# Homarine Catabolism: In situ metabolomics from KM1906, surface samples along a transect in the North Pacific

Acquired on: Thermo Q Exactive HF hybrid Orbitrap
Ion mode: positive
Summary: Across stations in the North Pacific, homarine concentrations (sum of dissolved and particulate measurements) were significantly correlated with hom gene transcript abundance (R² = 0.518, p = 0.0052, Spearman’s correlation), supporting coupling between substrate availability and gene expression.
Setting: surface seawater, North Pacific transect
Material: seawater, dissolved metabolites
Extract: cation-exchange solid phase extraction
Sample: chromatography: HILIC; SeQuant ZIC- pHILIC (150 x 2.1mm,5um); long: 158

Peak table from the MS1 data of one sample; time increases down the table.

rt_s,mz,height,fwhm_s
514,112.040,7.4e4,19
514,153.091,2.4e4,62
514,164.092,2.0e4,34
514,213.094,1.8e4,15
514,228.123,1.8e4,8
514,166.086,1.6e4,9
514,105.069,1.5e4,43
514,189.066,1.5e4,17
514,234.134,1.5e4,23
514,212.074,7.0e4,8
514,136.076,2.2e4,52
514,266.100,2.0e4,14
514,143.082,2.0e4,23
514,147.047,1.8e4,21
514,479.865,1.5e4,19
514,70.041,1.5e4,6
515,180.102,2.6e4,26
515,356.280,1.5e4,22
516,136.062,1.8e4,120
516,111.069,1.7e4,7
516,158.137,1.7e4,9
516,89.060,1.7e4,32
516,82.066,1.5e4,8
518,73.077,6.1e4,155
518,199.054,2.1e4,67
518,144.081,2.1e4,29
518,157.074,1.8e4,12
518,473.897,1.8e4,43
518,73.040,1.7e4,20
518,130.065,1.7e4,30
518,144.077,1.6e4,13
518,225.135,1.6e4,9
518,212.165,1.5e4,15
519,118.123,5.9e4,866
519,124.100,3.5e4,18
519,353.936,3.0e4,53
519,123.028,2.3e4,14
519,128.071,1.6e4,21
519,168.158,1.5e4,16
519,141.955,1.5e4,8
520,165.058,4.5e4,11
520,193.134,2.1e4,158
520,95.019,2.0e4,163
520,173.092,1.8e4,11
520,155.118,1.8e4,42
520,142.004,1.7e4,20
520,71.050,1.7e4,80
520,313.176,1.7e4,20
520,170.154,1.6e4,40
521,212.074,5.8e4,11
521,141.038,2.3e4,18
521,340.348,2.0e4,60
521,105.034,2.0e4,188
521,402.885,1.8e4,10
521,136.039,1.8e4,18
522,125.130,8.4e4,21
522,160.097,6.7e4,20
522,475.893,1.8e4,13
522,286.117,1.8e4,22
522,101.079,1.7e4,11
523,116.053,1.7e4,21
524,230.048,2.0e4,16
524,129.066,1.7e4,25
525,170.100,5.8e4,18
526,79.125,3.1e4,18
526,117.103,1.7e4,36
527,204.114,1.9e4,13
527,210.930,1.7e4,27
528,186.185,1.9e4,35
528,81.135,1.9e4,17
528,140.037,1.7e4,24
528,170.118,1.6e4,19
529,240.918,3.9e4,33
529,217.118,2.4e4,25
529,261.144,1.9e4,12
529,170.129,1.6e4,11
529,142.086,1.6e4,22
529,123.067,1.5e4,17
529,115.051,1.5e4,15
529,224.128,3.5e4,17
529,120.066,2.4e4,19
529,266.100,2.0e4,29
529,151.097,1.8e4,9
529,479.865,1.7e4,12
530,229.082,3.6e4,17
530,212.033,3.5e4,34
530,256.059,3.1e4,44
530,228.123,1.7e4,22
530,136.076,1.5e4,6
530,231.040,1.5e4,11
531,122.071,1.9e4,51
531,213.160,1.6e4,8
531,101.079,1.5e4,41
532,338.870,3.0e4,32
532,142.080,2.7e4,19
532,194.103,2.2e4,19
532,162.929,2.1e4,26
532,206.045,1.7e4,18
533,144.928,4.8e4,44
533,202.922,2.0e4,27
533,111.117,1.5e4,9
533,275.928,1.5e4,9
534,127.050,7.8e4,18
534,250.051,5.6e4,223
534,182.048,3.1e4,72
534,96.958,1.8e4,38
534,96.033,1.5e4,10
535,300.885,4.9e4,36
535,168.946,3.6e4,34
535,166.975,2.4e4,29
535,188.027,2.3e4,36
535,141.983,1.8e4,104
535,68.050,1.5e4,11
536,280.900,1.9e4,38
536,487.145,1.7e4,9
536,285.200,1.6e4,18
536,92.071,1.6e4,19
536,122.006,1.5e4,9
537,155.082,5.1e4,17
537,234.918,2.8e4,37
538,235.042,6.9e4,18
538,137.984,3.2e4,34
538,378.862,3.0e4,35
538,279.903,3.0e4,37
538,178.107,2.5e4,31
538,430.024,2.4e4,30
538,118.050,2.4e4,19
538,353.906,2.0e4,18
538,185.154,1.7e4,20
538,87.064,1.7e4,11
539,416.847,3.6e4,32
539,402.884,2.3e4,17
539,476.891,1.8e4,8
539,390.964,1.7e4,24
539,315.921,1.6e4,17
540,218.936,8.2e4,40
540,322.910,2.9e4,49
540,294.972,2.0e4,41
540,230.065,1.7e4,53
540,82.066,1.5e4,8
540,153.127,1.5e4,26
541,183.965,7.1e4,17
541,78.956,2.1e4,37
541,291.069,1.7e4,40
541,203.956,1.5e4,10
542,107.967,3.3e4,35
542,126.053,3.0e4,31
542,195.000,2.5e4,17
542,247.129,2.1e4,54
542,213.094,1.9e4,21
542,128.107,1.9e4,103
542,252.144,1.7e4,29
542,139.075,1.7e4,18
542,157.170,1.5e4,14
543,235.081,5.9e4,201
543,100.040,5.0e4,18
543,117.074,1.8e4,16
543,188.948,1.7e4,17
544,356.880,8.0e4,36
544,256.118,2.1e4,16
544,170.154,2.1e4,23
544,234.134,2.0e4,26
544,425.267,1.9e4,8
544,129.077,1.6e4,35
544,216.951,1.5e4,7
544,184.133,1.5e4,9
545,167.079,3.2e4,16
545,397.916,2.2e4,97
545,137.082,2.0e4,42
545,438.829,2.0e4,21
545,143.107,1.9e4,52
545,164.141,1.9e4,10
545,318.939,1.8e4,22
545,154.059,1.7e4,11
545,222.950,1.6e4,20
545,286.117,1.5e4,41
546,275.104,1.7e4,27
546,249.185,1.7e4,26
546,113.060,1.7e4,37
546,156.150,1.7e4,34
547,148.039,1.9e4,61
547,477.869,1.6e4,24
548,120.056,3.9e4,12
548,107.061,3.4e4,8
548,123.056,2.9e4,33
548,168.066,2.2e4,35
548,84.081,1.8e4,42
548,126.075,1.7e4,15
548,153.077,1.5e4,11
549,96.056,4.8e4,15
549,85.051,4.6e4,12
549,137.057,3.9e4,6
549,69.045,3.4e4,14
549,120.096,3.3e4,16
549,75.097,2.7e4,12
549,202.108,2.0e4,9
549,106.066,2.0e4,19
549,152.071,1.9e4,25
549,73.040,1.9e4,5
549,120.081,1.8e4,6
